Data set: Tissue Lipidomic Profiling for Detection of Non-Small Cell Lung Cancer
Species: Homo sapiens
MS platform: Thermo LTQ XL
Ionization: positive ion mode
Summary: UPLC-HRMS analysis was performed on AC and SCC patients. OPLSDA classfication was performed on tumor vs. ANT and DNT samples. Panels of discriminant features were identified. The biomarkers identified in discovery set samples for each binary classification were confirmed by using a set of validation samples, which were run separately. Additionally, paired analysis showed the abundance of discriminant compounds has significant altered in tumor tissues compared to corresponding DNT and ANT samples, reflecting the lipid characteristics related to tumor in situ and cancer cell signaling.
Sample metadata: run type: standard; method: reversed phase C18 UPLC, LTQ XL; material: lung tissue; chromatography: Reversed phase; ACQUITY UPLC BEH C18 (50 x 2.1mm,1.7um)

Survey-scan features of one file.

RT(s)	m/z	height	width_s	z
1028	74.095	6.1e3	10	-
1028	874.781	2.4e3	10	-
1029	328.287	1.2e4	16	-
1029	199.250	6.6e3	18	-
1029	239.147	2.6e3	15	-
1029	121.063	2.4e3	13	-
1029	120.039	1.9e3	12	-
1029	53.556	1.9e3	8	-
1029	178.158	1.6e3	9	-
1030	90.976	5.3e4	16	-
1030	279.166	4.5e3	15	-
1030	279.152	4.3e3	57	-
1030	429.416	3.6e3	7	-
1030	284.293	2.8e3	9	-
1030	443.391	2.6e3	16	-
1030	53.997	1.7e3	6	-
1030	336.323	1.6e3	9	-
1031	197.344	1.1e4	5	-
1031	121.116	6.0e3	22	-
1031	350.267	3.1e3	25	-
1031	315.875	2.2e3	5	-
1031	88.557	2.2e3	45	-
1032	121.120	2.3e4	8	-
1032	430.410	2.1e4	27	-
1032	102.093	9.1e3	5	-
1032	279.153	5.1e3	22	-
1032	205.073	3.5e3	21	-
1032	422.300	2.3e3	9	-
1032	188.127	2.1e3	13	-
1032	180.079	1.9e3	12	-
1033	280.164	1.1e4	10	-
1033	810.747	3.1e3	7	-
1033	332.147	2.4e3	12	-
1033	385.340	2.3e3	7	-
1033	197.425	2.2e3	15	-
1033	838.779	2.1e3	12	-
1033	167.012	2.0e3	34	-
1033	106.949	1.9e3	9	-
1033	66.133	1.1e3	11	-
1034	338.331	4.5e3	14	-
1034	836.770	3.4e3	9	-
1034	256.176	3.2e3	7	-
1034	177.101	2.8e3	28	-
1034	136.075	2.7e3	18	-
1034	460.266	2.7e3	12	-
1034	326.271	2.7e3	11	-
1034	1142.258	1.9e3	38	-
1034	283.444	1.7e3	12	-
1034	83.074	1.4e3	5	-
1035	136.061	5.7e3	11	-
1035	88.557	2.6e3	21	-
1035	328.274	2.4e3	10	-
1035	328.262	2.1e3	8	-
1035	457.436	1.6e3	6	-
1036	373.344	1.5e4	14	-
1036	199.252	7.8e3	8	-
1036	90.090	3.7e3	15	-
1036	186.147	2.8e3	7	-
1036	1229.875	2.6e3	6	-
1036	130.086	2.3e3	11	-
1036	220.933	2.3e3	6	-
1037	339.346	3.8e3	9	-
1037	388.395	3.5e3	66	-
1037	144.064	2.3e3	10	-
1037	524.611	2.1e3	9	-
1038	197.346	9.6e3	6	-
1038	457.432	3.4e3	51	-
1038	146.080	2.2e3	9	-
1039	338.328	6.2e3	4	-
1039	151.097	3.6e3	8	-
1039	180.101	2.0e3	6	-
1040	876.801	5.4e3	7	-
1040	70.934	4.1e3	23	-
1040	388.390	3.6e3	41	-
1040	273.251	2.6e3	10	-
1040	186.044	2.6e3	18	-
1040	106.949	2.6e3	19	-
1040	283.639	2.5e3	27	-
1040	54.003	1.6e3	9	-
1040	443.391	1.6e3	8	-
1040	125.985	1.4e3	6	-
1041	384.354	7.8e3	8	-
1041	407.334	5.8e3	8	-
1041	244.192	2.8e3	12	-
1041	196.153	2.7e3	16	-
1041	350.269	2.0e3	6	-
1041	53.998	1.9e3	17	-
1041	68.789	1.8e3	47	-
1042	324.219	1.2e4	10	-
1042	197.343	1.1e4	22	-
1042	96.047	9.1e3	12	-
1042	850.778	6.1e3	15	1
1042	824.766	4.1e3	19	1
1042	879.814	3.2e3	7	-
1042	205.073	3.1e3	6	-
1042	384.325	2.8e3	13	-
1042	240.179	2.4e3	7	-
1042	360.359	2.2e3	9	-
1042	401.375	2.1e3	14	-
1042	141.101	2.1e3	7	-
1043	171.150	8.9e3	18	-
1043	850.789	5.1e3	7	-
1043	429.922	4.6e3	8	-
1043	116.070	4.2e3	8	-
1043	876.794	3.7e3	9	-
1043	112.049	3.1e3	42	-
1043	241.832	3.0e3	9	-
1043	205.076	2.5e3	7	-
1043	338.319	2.4e3	16	-
1043	152.071	2.3e3	13	-
1043	191.079	2.2e3	11	-
1043	53.994	2.0e3	13	-
1043	174.111	1.9e3	8	-
1043	53.555	1.9e3	17	-
1043	905.832	1.8e3	7	-
1044	273.488	6.5e3	30	-
1044	967.321	3.6e3	8	-
1044	878.821	2.9e3	6	-
1044	60.459	1.5e3	7	-
1045	413.267	3.3e3	22	-
1045	429.394	3.3e3	11	-
1045	412.375	3.2e3	30	-
1045	315.863	2.5e3	5	-
1045	252.160	2.3e3	9	-
1046	184.169	3.2e3	16	-
1046	524.610	1.8e3	10	-
1046	174.937	1.7e3	10	-
1047	199.262	3.5e3	10	-
1047	360.360	2.9e3	19	-
1047	86.059	2.5e3	17	-
1047	231.114	2.3e3	14	-
1047	69.636	1.8e3	20	-
1048	197.339	1.1e4	5	-
1048	127.122	4.7e3	8	-
1048	256.176	3.4e3	5	-
1048	122.095	3.0e3	20	-
1048	370.295	2.6e3	9	-
1048	110.059	2.6e3	7	-
1048	89.831	2.2e3	68	-
1048	199.989	2.0e3	8	-
1048	177.127	2.0e3	10	-
1048	53.997	1.7e3	10	-
1049	199.251	4.5e3	9	-
1049	122.080	2.7e3	17	-
1049	158.080	2.6e3	22	-
1049	197.421	2.2e3	14	-
1049	755.438	1.9e3	5	-
1050	90.976	5.5e4	8	-
1050	358.369	3.6e3	34	-
1050	205.073	3.6e3	18	-
1050	619.089	3.4e3	16	-
1050	139.058	2.9e3	9	-
1050	401.370	2.4e3	11	-
1050	197.261	2.4e3	9	-
1050	273.252	2.3e3	16	-
1050	236.114	2.2e3	7	-
1050	176.107	2.1e3	11	-
1051	149.023	4.8e3	7	-
1051	79.989	4.5e3	8	-
1051	172.134	2.9e3	13	-
1051	58.064	2.6e3	16	-
1051	332.146	2.3e3	7	-
1052	199.255	7.3e3	26	-
1052	384.334	5.8e3	26	-
1052	338.329	4.7e3	11	-
1052	457.432	2.6e3	12	-
1053	197.343	9.3e3	5	-
1053	967.323	3.9e3	4	-
1053	281.164	3.3e3	7	-
1053	318.299	2.7e3	22	-
1053	338.320	2.2e3	7	-
1053	166.106	1.8e3	11	-
1053	320.968	1.8e3	12	-
1054	90.976	5.5e4	8	-
1054	186.044	3.2e3	11	-
1054	161.106	2.7e3	25	-
1054	214.090	2.7e3	9	-
1054	460.265	2.5e3	9	-
1054	315.863	2.4e3	6	-
1054	280.261	1.6e3	7	-
1055	430.410	2.2e4	26	-
1055	383.396	2.6e3	10	-
1055	121.133	2.2e3	47	-
1056	199.252	7.0e3	10	-
1056	158.964	3.8e3	14	-
1056	338.332	2.8e3	9	-
1056	144.101	2.8e3	9	-
1056	133.104	2.3e3	15	-
1056	121.143	2.0e3	6	-
1057	241.829	2.4e3	5	-
1057	88.557	2.1e3	12	-
1057	178.159	1.9e3	8	-
1057	121.099	1.4e3	6	-
1058	73.064	1.4e4	25	-
1058	114.090	6.4e3	10	-
1058	852.792	4.4e3	7	-
1058	967.303	3.8e3	4	-
1058	879.816	2.8e3	4	-
1058	216.921	2.3e3	19	-
1058	393.288	2.0e3	18	-
1059	101.095	3.2e3	8	-
1059	878.817	2.9e3	6	-
1059	256.176	2.8e3	12	-
1059	282.927	2.3e3	7	-
1059	83.074	1.8e3	8	-
1060	197.338	1.1e4	4	-
1060	149.022	4.5e3	4	-
1060	146.116	1.9e3	6	-
1060	220.933	1.8e3	6	-
1060	853.808	1.7e3	8	-
1060	283.541	1.4e3	8	-
1061	880.826	2.6e3	9	-
1061	384.366	2.4e3	8	-
1061	53.990	2.2e3	18	-
1061	148.934	2.0e3	29	-
1061	144.080	2.0e3	12	-
1061	136.075	1.4e3	6	-
1062	967.322	3.8e3	4	-
1062	252.160	3.2e3	5	-
1062	279.147	2.1e3	8	-
1063	90.976	5.3e4	12	-
1063	374.347	3.9e3	17	-
1063	302.303	2.5e3	17	-
1063	53.989	2.1e3	33	-
1063	121.140	1.9e3	20	-
1063	154.772	1.9e3	38	-
1063	281.320	1.7e3	10	-
1064	279.152	5.9e3	30	-
1064	135.002	5.9e3	8	-
1064	412.379	2.0e3	16	-
1065	384.356	6.2e3	32	-
1065	168.123	5.8e3	5	-
1065	437.346	3.2e3	13	-
1065	401.371	2.0e3	6	-
1065	159.112	2.0e3	8	-
1066	174.937	2.2e3	13	-
1066	65.018	1.9e3	9	-
1067	111.091	3.7e3	48	-
1067	350.267	3.3e3	28	-
1067	356.317	2.6e3	16	-
1067	191.073	1.9e3	8	-
1067	120.039	1.8e3	18	-
1067	282.269	1.5e3	7	-
1067	115.122	1.4e3	9	-
1068	199.259	7.1e3	10	-
1068	163.131	1.9e3	17	-
1069	195.122	1.0e4	7	-
1069	121.117	1.0e4	4	-
1069	393.289	3.3e3	9	-
1069	326.270	2.5e3	5	-
1069	88.561	1.8e3	9	-
1070	1229.919	2.8e3	15	-
1070	121.135	2.4e3	15	-
1071	197.335	1.1e4	18	-
1071	797.030	4.8e3	9	-
1071	680.475	3.0e3	10	-
1071	166.086	2.9e3	10	-
1071	197.415	2.1e3	10	-
1071	320.968	1.6e3	8	-
1072	120.043	2.6e4	15	-
1072	212.150	3.8e3	20	-
1072	190.106	2.3e3	7	-
1073	158.964	7.6e3	7	-
1073	199.262	7.1e3	6	-
1073	383.396	2.6e3	14	-
1073	139.049	2.3e3	6	-
1073	234.134	1.8e3	8	-
1074	53.972	1.9e3	10	-
1075	197.330	1.1e4	4	-
1075	151.096	5.7e3	14	-
